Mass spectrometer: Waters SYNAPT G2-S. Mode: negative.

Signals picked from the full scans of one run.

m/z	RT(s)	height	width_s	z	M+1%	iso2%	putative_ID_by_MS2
396.106	261	3.5e3	20	-	-	-
370.127	261	3.0e3	25	-	-	-
445.183	261	2.0e3	15	-	-	-
433.199	261	1.7e3	25	-	-	-
153.091	265	2.4e3	20	-	-	-
455.183	265	2.3e3	20	-	-	-
219.063	265	2.2e3	20	-	-	-
373.144	265	1.6e3	28	-	-	-
449.195	265	1.5e3	23	-	-	-
269.147	270	3.4e5	13	1	12	1	C13H21N2O4-
495.214	270	8.3e4	13	-	-	-
337.133	270	2.3e4	17	1	14	3
489.131	270	9.0e3	25	-	-	-
145.061	270	6.3e3	13	-	-	-
243.121	270	3.7e3	20	-	-	-
405.119	270	2.7e3	17	-	-	-
389.138	270	1.6e3	17	-	-	-
345.151	273	2.8e6	12	1	15	2
691.303	273	4.1e5	32	-	-	-
713.284	273	2.9e5	20	-	-	-
413.136	273	5.8e4	12	1	16	-
637.281	273	3.7e4	13	-	-	-
445.071	273	7.6e3	35	-	-	-
361.145	273	7.0e3	13	1	18	-
127.051	273	4.1e3	21	-	-	-
411.196	273	3.8e3	17	-	-	-
327.140	273	2.8e3	28	-	-	-
285.131	273	2.2e3	20	-	-	-
137.024	278	5.1e4	12	1	8	-	C7H5O3-
405.170	278	3.4e4	17	1	17	3
297.034	278	2.8e4	12	-	-	-
485.157	278	7.6e3	12	-	-	-
427.151	278	7.0e3	21	-	-	-
445.200	278	5.6e3	17	1	21	-
385.180	278	3.4e3	21	1	34	-
415.150	278	3.0e3	21	-	-	-
231.031	278	2.5e3	23	-	-	-
385.162	278	1.4e3	25	-	-	-
425.137	281	4.7e3	17	-	-	-
201.021	281	4.3e3	17	-	-	-
283.116	281	1.9e3	28	-	-	-
194.044	281	1.6e3	20	-	-	-
319.188	286	3.4e4	23	-	-	-
217.016	286	5.2e3	20	-	-	-
269.136	286	3.6e3	15	-	-	-
363.161	286	1.7e3	15	-	-	-
345.151	290	7.2e5	12	1	14	-
413.137	290	7.4e4	12	1	16	-
481.122	290	9.7e3	12	1	18	-
549.108	290	6.1e3	15	-	-	-
444.065	290	3.5e3	32	-	-	-
617.093	290	2.6e3	12	-	-	-
465.101	290	2.5e3	25	-	-	-
403.108	290	2.2e3	36	-	-	-
494.046	290	1.9e3	20	-	-	-
475.106	290	1.5e3	25	-	-	-
389.086	293	2.3e4	12	1	15	-
513.226	293	2.9e3	23	-	-	-
383.165	293	1.8e3	20	-	-	-
199.096	298	2.0e3	20	-	-	-
387.160	301	5.0e3	16	-	-	-
174.955	301	4.8e3	93	-	-	-
398.121	301	4.7e3	16	1	25	-
355.098	301	2.1e3	12	-	-	-
425.175	306	1.2e4	13	1	24	-
493.161	306	3.0e3	25	-	-	-
229.016	306	2.8e3	13	-	-	-
433.201	306	2.7e3	16	-	-	-
185.117	306	2.4e3	21	-	-	-
477.096	310	3.4e5	16	1	19	4
499.077	310	8.0e4	16	1	21	-
345.151	310	5.7e4	13	1	15	-
243.122	310	2.2e4	16	1	12	-
567.063	310	1.1e4	20	-	-	-
265.104	310	9.3e3	16	-	-	-
199.133	310	8.2e3	25	-	-	-
455.149	310	6.1e3	20	1	26	-
301.068	310	5.0e3	20	-	-	-
635.048	310	4.9e3	25	1	25	-
576.009	310	3.9e3	20	-	-	-
361.146	310	2.9e3	16	-	-	-
561.045	310	2.0e3	20	-	-	-
347.166	314	2.8e3	23	-	-	-
263.127	314	1.9e3	23	-	-	-
447.216	318	2.7e3	20	-	-	-
239.901	318	1.8e3	93	1	19	-
437.101	321	7.9e3	25	-	-	-
459.083	321	2.6e3	16	-	-	-
130.966	321	1.5e3	105	-	-	-
405.170	326	3.9e3	20	-	-	-
112.985	326	3.3e3	88	-	-	-
145.930	326	2.3e3	121	-	-	-
273.168	326	1.8e3	25	-	-	-
248.958	326	1.6e3	61	-	-	-
381.113	326	1.5e3	16	-	-	-
285.040	326	1.4e3	16	-	-	-
199.096	329	1.0e4	12	-	-	-
355.099	329	7.6e3	28	-	-	-
221.078	329	6.4e3	20	1	17	-
383.165	329	2.5e3	16	-	-	-
203.128	329	2.0e3	16	-	-	-
473.137	334	1.7e4	13	-	-	-
445.183	334	4.2e3	13	-	-	-
185.117	334	1.8e3	33	-	-	-
235.924	334	1.7e3	109	-	-	-
439.154	338	2.6e5	13	1	20	3
461.135	338	5.8e4	13	-	-	-
407.089	338	1.6e4	16	-	-	-
383.129	338	1.9e3	33	-	-	-
243.032	342	9.4e4	12	-	-	-
369.115	342	9.5e3	20	-	-	-
377.177	342	6.6e3	15	1	19	-
163.076	342	3.4e3	23	-	-	-
155.107	342	3.0e3	28	-	-	-
401.140	342	2.2e3	20	1	22	-
399.158	342	2.0e3	33	-	-	-
383.166	346	5.2e3	20	1	23	14
400.138	346	3.0e3	12	-	-	-
451.151	346	1.5e3	23	-	-	-
347.167	349	4.2e4	20	-	-	-
415.153	349	5.9e3	15	-	-	-
317.121	349	5.1e3	37	1	18	-
283.116	354	4.0e4	17	-	-	-
243.122	354	4.1e3	20	-	-	-
388.164	354	1.8e3	20	-	-	-
265.104	354	1.8e3	32	-	-	-
199.097	358	2.6e4	25	-	-	-
411.197	358	1.3e4	17	-	-	-
477.226	358	5.6e3	25	-	-	-
449.196	358	5.3e3	12	-	-	-
385.181	358	5.0e3	25	1	20	-
259.153	358	2.1e3	25	-	-	-
479.182	358	2.0e3	32	-	-	-
409.143	358	1.8e3	28	1	25	-
541.256	362	2.0e5	17	1	25	-
445.201	362	2.9e4	17	1	22	-
609.241	362	2.0e4	17	-	-	-	C33H35F2N2O7-
495.215	362	1.6e4	25	-	-	-
427.154	362	1.3e4	20	-	-	-
259.026	362	7.6e3	25	-	-	-
183.102	362	6.3e3	17	-	-	-
281.100	362	5.3e3	28	-	-	-
361.145	362	4.4e3	13	-	-	-
513.186	362	4.1e3	21	-	-	-
677.226	362	3.7e3	28	-	-	-
449.136	362	3.3e3	28	-	-	-
579.231	362	2.9e3	32	-	-	-
443.185	362	2.8e3	25	1	25	-
274.109	362	2.8e3	28	-	-	-
269.174	362	2.3e3	21	-	-	-
237.111	362	2.2e3	32	-	-	-
385.106	362	2.1e3	17	-	-	-
407.186	362	1.7e3	28	-	-	-
429.132	362	1.4e3	17	-	-	-
503.184	366	8.0e4	17	-	-	-
453.169	366	5.1e4	17	1	22	-
439.154	366	2.1e4	13	1	24	-
345.151	366	2.1e4	28	-	-	-
475.210	366	3.7e3	20	-	-	-
413.137	366	3.3e3	32	-	-	-
507.139	366	2.7e3	17	-	-	-
548.298	366	2.7e3	17	-	-	-
385.145	366	2.6e3	45	-	-	-
429.187	366	2.0e3	37	-	-	-
403.155	366	2.0e3	28	-	-	-
499.207	366	1.5e3	37	-	-	-
167.107	371	6.0e4	15	-	-	-
383.148	371	2.4e4	12	-	-	-
201.112	371	1.3e4	20	-	-	-
431.185	371	8.0e3	20	1	24	-
537.224	371	7.8e3	24	1	26	-
497.231	371	6.1e3	15	-	-	-
223.095	371	5.1e3	15	-	-	-
377.177	371	4.2e3	12	-	-	-
387.197	371	3.6e3	12	-	-	-
381.132	371	3.3e3	17	-	-	-
363.161	371	2.6e3	28	-	-	-
355.100	371	2.2e3	20	-	-	-
293.135	371	1.5e3	20	-	-	-
462.169	374	3.9e4	24	-	-	-
231.032	374	5.2e3	20	-	-	-
246.073	374	3.3e3	25	2	25	-
239.091	374	3.2e3	17	-	-	-
253.142	374	3.1e3	17	-	-	-
447.215	374	2.8e3	25	-	-	-
577.215	374	1.8e3	42	-	-	-
293.146	374	1.7e3	20	-	-	-
211.096	374	1.4e3	20	-	-	-
165.978	378	1.7e5	17	-	-	-
433.201	378	1.4e5	12	-	-	-
213.112	378	8.6e4	15	-	-	-
525.261	378	3.5e4	15	-	-	-
455.182	378	2.4e4	12	1	21	-
235.094	378	2.3e4	15	-	-	-
385.163	378	9.8e3	29	1	23	-
431.222	378	8.2e3	24	-	-	-
425.175	378	5.5e3	20	-	-	-
593.247	378	3.2e3	44	-	-	-
303.080	378	2.9e3	24	-	-	-
287.147	378	2.1e3	12	-	-	-
